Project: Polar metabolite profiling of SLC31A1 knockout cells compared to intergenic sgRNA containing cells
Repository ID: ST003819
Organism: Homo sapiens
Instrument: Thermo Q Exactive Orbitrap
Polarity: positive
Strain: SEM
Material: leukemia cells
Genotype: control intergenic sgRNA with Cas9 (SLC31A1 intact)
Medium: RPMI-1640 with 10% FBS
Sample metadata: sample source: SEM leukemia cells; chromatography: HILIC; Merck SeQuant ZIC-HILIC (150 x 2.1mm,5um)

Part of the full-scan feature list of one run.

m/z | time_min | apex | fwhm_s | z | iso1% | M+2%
229.082 | 9.63 | 1.4e6 | 10 | 1 | 10 | -
165.088 | 9.65 | 5.1e6 | 12 | - | - | -
233.077 | 9.65 | 2.9e6 | 9 | - | - | -
234.077 | 9.70 | 2.0e6 | 20 | - | - | -
252.108 | 9.70 | 1.2e6 | 7 | - | - | -
399.144 | 9.72 | 2.1e7 | 10 | 1 | 15 | 4
250.093 | 9.72 | 1.9e6 | 10 | - | - | -
194.085 | 9.72 | 1.3e6 | 535 | - | - | -
76.039 | 9.72 | 1.2e6 | 8 | - | - | -
298.096 | 9.72 | 1.2e6 | 9 | - | - | -
125.000 | 9.74 | 3.9e6 | 3 | - | - | -
106.050 | 9.74 | 2.0e6 | 9 | - | - | -
110.057 | 9.74 | 1.2e6 | 12 | - | - | -
83.060 | 9.78 | 1.9e6 | 30 | - | - | -
216.063 | 9.78 | 1.4e6 | 10 | - | - | -
395.160 | 9.80 | 4.3e6 | 14 | 1 | 15 | -
265.111 | 9.80 | 1.8e6 | 28 | - | - | -
125.000 | 9.82 | 1.2e7 | 7 | 1 | 3 | -
98.984 | 9.82 | 2.9e6 | 7 | - | - | -
86.096 | 9.82 | 2.2e6 | 14 | - | - | -
184.073 | 9.84 | 1.7e9 | 14 | 1 | 6 | 1
367.139 | 9.84 | 6.2e7 | 10 | 1 | 11 | 2
84.044 | 9.84 | 1.5e7 | 10 | 1 | 5 | -
102.055 | 9.84 | 1.1e7 | 8 | 1 | 6 | -
185.071 | 9.84 | 5.6e6 | 15 | - | - | -
427.105 | 9.84 | 5.0e6 | 12 | 1 | 18 | -
154.074 | 9.84 | 3.6e6 | 13 | - | - | -
222.029 | 9.84 | 2.0e6 | 16 | - | - | -
389.121 | 9.84 | 1.7e6 | 10 | - | - | -
148.060 | 9.86 | 1.7e8 | 13 | 1 | 6 | 1
206.055 | 9.86 | 9.9e6 | 25 | 1 | 7 | -
262.050 | 9.88 | 5.8e7 | 23 | 1 | 5 | 4
102.055 | 9.88 | 1.2e7 | 12 | - | - | -
184.084 | 9.88 | 4.6e6 | 13 | - | - | -
184.080 | 9.90 | 7.6e6 | 14 | - | - | -
131.118 | 9.90 | 7.1e6 | 14 | 1 | 7 | -
184.008 | 9.90 | 5.1e6 | 5 | - | - | -
184.141 | 9.90 | 4.2e6 | 7 | - | - | -
118.086 | 9.91 | 7.4e6 | 10 | - | - | -
263.049 | 9.91 | 1.9e6 | 21 | - | - | -
184.047 | 9.91 | 1.7e6 | 10 | - | - | -
114.091 | 9.93 | 1.9e6 | 21 | 1 | 11 | -
176.103 | 9.95 | 1.6e6 | 10 | - | - | -
159.076 | 9.97 | 2.3e6 | 12 | - | - | -
340.027 | 10.01 | 2.4e6 | 45 | 1 | 13 | -
136.060 | 10.01 | 2.3e6 | 10 | - | - | -
118.086 | 10.03 | 6.5e6 | 113 | - | - | -
688.133 | 10.03 | 1.6e6 | 12 | 1 | 33 | 14
505.069 | 10.05 | 4.0e7 | 12 | 1 | 19 | 8
131.118 | 10.05 | 6.9e6 | 18 | - | - | -
134.045 | 10.05 | 1.6e6 | 10 | - | - | -
139.055 | 10.05 | 1.5e6 | 9 | - | - | -
508.073 | 10.07 | 5.7e6 | 10 | 1 | 16 | 7
527.051 | 10.09 | 1.9e6 | 12 | 1 | 23 | -
173.021 | 10.11 | 1.3e6 | 9 | - | - | -
428.036 | 10.13 | 2.8e6 | 12 | 1 | 12 | -
84.044 | 10.15 | 2.0e6 | 31 | - | - | -
234.077 | 10.16 | 3.3e6 | 23 | - | - | -
120.065 | 10.16 | 1.7e6 | 8 | - | - | -
250.092 | 10.18 | 2.3e6 | 12 | 1 | 10 | -
102.055 | 10.22 | 2.2e6 | 13 | - | - | -
83.060 | 10.26 | 1.7e6 | 285 | - | - | -
166.071 | 10.30 | 7.0e7 | 16 | 1 | 6 | 1
245.113 | 10.30 | 2.3e6 | 12 | 1 | 12 | -
120.065 | 10.32 | 2.5e6 | 14 | - | - | -
608.088 | 10.32 | 2.1e6 | 13 | 1 | 24 | 7
204.086 | 10.32 | 1.3e6 | 13 | 1 | 11 | -
230.066 | 10.36 | 3.0e6 | 17 | 1 | 12 | -
102.055 | 10.42 | 1.9e6 | 6 | - | - | -
260.076 | 10.47 | 6.9e6 | 14 | 1 | 10 | 2
231.097 | 10.51 | 2.4e6 | 10 | 1 | 9 | -
102.055 | 10.51 | 1.8e6 | 28 | - | - | -
275.087 | 10.53 | 1.5e6 | 9 | 1 | 12 | -
249.045 | 10.59 | 2.8e6 | 10 | - | - | -
164.055 | 10.59 | 1.2e6 | 9 | - | - | -
231.011 | 10.63 | 3.7e6 | 12 | 1 | 7 | 2
269.077 | 10.69 | 1.2e6 | 10 | 1 | 14 | -
104.071 | 10.73 | 4.0e6 | 235 | - | - | -
207.061 | 10.73 | 2.3e6 | 13 | 1 | 6 | -
144.982 | 10.73 | 1.3e6 | 97 | - | - | -
263.123 | 10.74 | 4.4e6 | 9 | 1 | 10 | -
128.034 | 10.78 | 2.3e6 | 10 | 1 | 6 | -
706.367 | 10.84 | 1.4e6 | 23 | - | - | -
706.224 | 10.84 | 1.3e6 | 27 | - | - | -
705.938 | 10.86 | 1.2e6 | 29 | - | - | -
618.072 | 10.90 | 2.4e6 | 27 | - | - | -
706.081 | 10.90 | 1.7e6 | 28 | - | - | -
617.821 | 10.90 | 1.6e6 | 28 | - | - | -
203.053 | 10.90 | 1.3e6 | 8 | - | - | -
136.062 | 10.94 | 3.2e6 | 5 | - | - | -
618.197 | 10.94 | 1.7e6 | 33 | - | - | -
617.947 | 10.96 | 1.9e6 | 30 | - | - | -
508.003 | 11.00 | 1.5e7 | 13 | 1 | 12 | 3
136.062 | 11.00 | 3.5e6 | 3 | - | - | -
529.971 | 11.02 | 4.0e6 | 14 | 1 | 25 | 18
570.998 | 11.02 | 1.7e6 | 15 | 1 | 29 | 17
618.323 | 11.02 | 1.2e6 | 22 | - | - | -
261.072 | 11.09 | 2.3e6 | 12 | 1 | 10 | -
188.176 | 11.09 | 1.9e6 | 61 | 1 | 11 | -
136.062 | 11.11 | 7.1e6 | 27 | 1 | 5 | -
337.171 | 11.11 | 3.5e6 | 13 | 1 | 12 | -
247.094 | 11.15 | 2.2e6 | 24 | 1 | 12 | -
228.050 | 11.17 | 1.8e6 | 9 | 1 | 9 | -
405.009 | 11.17 | 1.4e6 | 13 | 1 | 11 | -
274.055 | 11.21 | 1.3e6 | 10 | 1 | 13 | -
210.061 | 11.23 | 3.2e6 | 9 | 1 | 7 | -
231.011 | 11.25 | 2.3e6 | 14 | 1 | 7 | -
180.050 | 11.27 | 1.3e6 | 9 | 1 | 6 | 10
291.129 | 11.29 | 2.9e6 | 10 | 1 | 12 | -
709.789 | 11.36 | 2.6e6 | 31 | - | - | -
621.317 | 11.38 | 1.8e6 | 30 | - | - | -
621.567 | 11.38 | 1.3e6 | 30 | - | - | -
171.113 | 11.40 | 5.3e6 | 24 | - | - | -
710.076 | 11.40 | 3.6e6 | 33 | - | - | -
710.219 | 11.40 | 2.8e6 | 33 | - | - | -
710.362 | 11.40 | 1.8e6 | 33 | - | - | -
134.045 | 11.42 | 3.6e6 | 10 | 1 | 5 | 3
177.051 | 11.42 | 3.3e6 | 10 | 1 | 6 | -
621.442 | 11.42 | 1.7e6 | 30 | - | - | -
828.088 | 11.42 | 1.6e6 | 31 | 2 | 51 | -
828.422 | 11.42 | 1.2e6 | 34 | - | - | -
199.033 | 11.44 | 4.2e6 | 10 | 1 | 6 | -
267.063 | 11.44 | 2.8e6 | 10 | 1 | 11 | -
258.061 | 11.44 | 1.3e6 | 12 | 1 | 12 | -
621.192 | 11.44 | 1.3e6 | 31 | - | - | -
709.933 | 11.46 | 3.7e6 | 31 | 1 | 3 | -
148.060 | 11.46 | 3.6e6 | 13 | - | - | -
327.079 | 11.48 | 5.3e6 | 10 | 1 | 12 | 2
305.097 | 11.48 | 5.2e6 | 10 | 1 | 12 | 2
242.642 | 11.50 | 3.0e6 | 16 | 2 | 28 | -
277.103 | 11.54 | 2.7e6 | 11 | 1 | 9 | -
203.150 | 11.54 | 1.6e6 | 16 | 1 | 9 | -
171.113 | 11.73 | 5.4e6 | 6 | - | - | -
307.076 | 11.99 | 1.9e6 | 11 | 1 | 11 | -
239.139 | 12.05 | 2.7e6 | 460 | 1 | 14 | -
484.975 | 12.07 | 1.8e6 | 13 | 1 | 11 | 4
276.195 | 12.07 | 1.6e6 | 478 | - | - | -
317.047 | 12.20 | 1.5e6 | 15 | 1 | 11 | -
201.039 | 12.22 | 3.4e6 | 14 | 1 | 10 | 2
215.016 | 12.36 | 3.5e6 | 13 | 1 | 8 | 2
171.113 | 12.53 | 5.8e6 | 144 | - | - | -
328.075 | 12.63 | 1.4e6 | 11 | 1 | 10 | -
146.165 | 12.67 | 1.6e6 | 16 | - | - | -
133.097 | 12.71 | 2.7e6 | 16 | 1 | 6 | -
116.071 | 12.71 | 2.2e6 | 18 | 1 | 5 | -
161.128 | 12.89 | 1.6e6 | 8 | - | - | -
234.077 | 12.97 | 4.4e6 | 54 | - | - | -
161.128 | 12.98 | 2.0e6 | 13 | 1 | 7 | -
152.047 | 13.10 | 1.3e6 | 11 | - | - | -
152.047 | 13.44 | 1.3e6 | 16 | - | - | -
246.181 | 13.60 | 1.3e6 | 19 | 1 | 11 | -
88.076 | 13.68 | 1.4e6 | 258 | - | - | -
147.113 | 13.78 | 3.4e6 | 19 | 1 | 6 | -
130.086 | 13.78 | 2.9e6 | 19 | 1 | 8 | -
155.127 | 13.80 | 9.5e6 | 19 | - | - | -
137.103 | 13.80 | 6.8e6 | 19 | - | - | -
344.058 | 13.84 | 1.0e7 | 9 | 1 | 11 | 2
322.076 | 13.84 | 8.9e6 | 12 | 1 | 11 | 2
360.032 | 13.84 | 1.7e6 | 9 | 1 | 12 | 8
555.145 | 13.84 | 1.4e6 | 9 | 1 | 22 | -
304.066 | 13.84 | 1.3e6 | 12 | 1 | 14 | -
146.165 | 14.10 | 2.5e6 | 58 | - | - | -
88.076 | 14.20 | 1.4e6 | 12 | - | - | -
175.119 | 14.26 | 1.4e8 | 9 | - | - | -
146.165 | 14.27 | 2.5e6 | 11 | - | - | -
175.119 | 14.35 | 1.5e8 | 9 | 1 | 6 | -
158.092 | 14.35 | 2.4e6 | 25 | 1 | 8 | -
130.097 | 14.35 | 2.1e6 | 24 | 1 | 6 | -
176.116 | 14.35 | 2.1e6 | 25 | - | - | -
172.133 | 14.35 | 1.2e6 | 323 | - | - | -
185.127 | 14.37 | 6.6e7 | 25 | - | - | -
118.086 | 14.37 | 5.9e6 | 372 | - | - | -
184.124 | 14.39 | 3.0e6 | 25 | - | - | -
88.076 | 14.43 | 1.4e6 | 13 | 1 | 6 | -
88.076 | 14.51 | 1.3e6 | 5 | - | - | -
152.047 | 14.57 | 1.4e6 | 104 | - | - | -
88.076 | 14.59 | 1.4e6 | 327 | - | - | -
146.165 | 14.75 | 2.3e6 | 5 | - | - | -
146.165 | 14.93 | 2.5e6 | 25 | - | - | -
152.047 | 15.23 | 1.3e6 | 7 | - | - | -
146.165 | 15.25 | 2.2e6 | 17 | - | - | -
152.047 | 15.39 | 1.2e6 | 6 | - | - | -
171.113 | 15.55 | 4.3e6 | 144 | - | - | -
104.071 | 15.55 | 3.0e6 | 166 | - | - | -
257.933 | 15.55 | 1.7e6 | 18 | - | - | -
337.899 | 15.59 | 1.3e6 | 16 | - | - | -
172.133 | 15.77 | 1.2e6 | 20 | - | - | -
152.047 | 15.79 | 1.3e6 | 22 | - | - | -
146.165 | 15.83 | 1.7e6 | 7 | - | - | -
152.047 | 15.89 | 1.3e6 | 35 | - | - | -
172.133 | 15.89 | 1.1e6 | 5 | - | - | -
146.165 | 15.91 | 1.9e6 | 5 | - | - | -
146.165 | 16.19 | 2.1e6 | 20 | - | - | -
172.133 | 16.25 | 1.2e6 | 20 | - | - | -
152.047 | 16.59 | 1.3e6 | 41 | - | - | -
146.165 | 16.61 | 2.3e6 | 23 | - | - | -
172.133 | 16.94 | 1.2e6 | 66 | - | - | -
146.165 | 16.96 | 2.5e6 | 28 | - | - | -
146.165 | 17.18 | 2.5e6 | 36 | - | - | -
152.047 | 17.34 | 1.3e6 | 16 | - | - | -
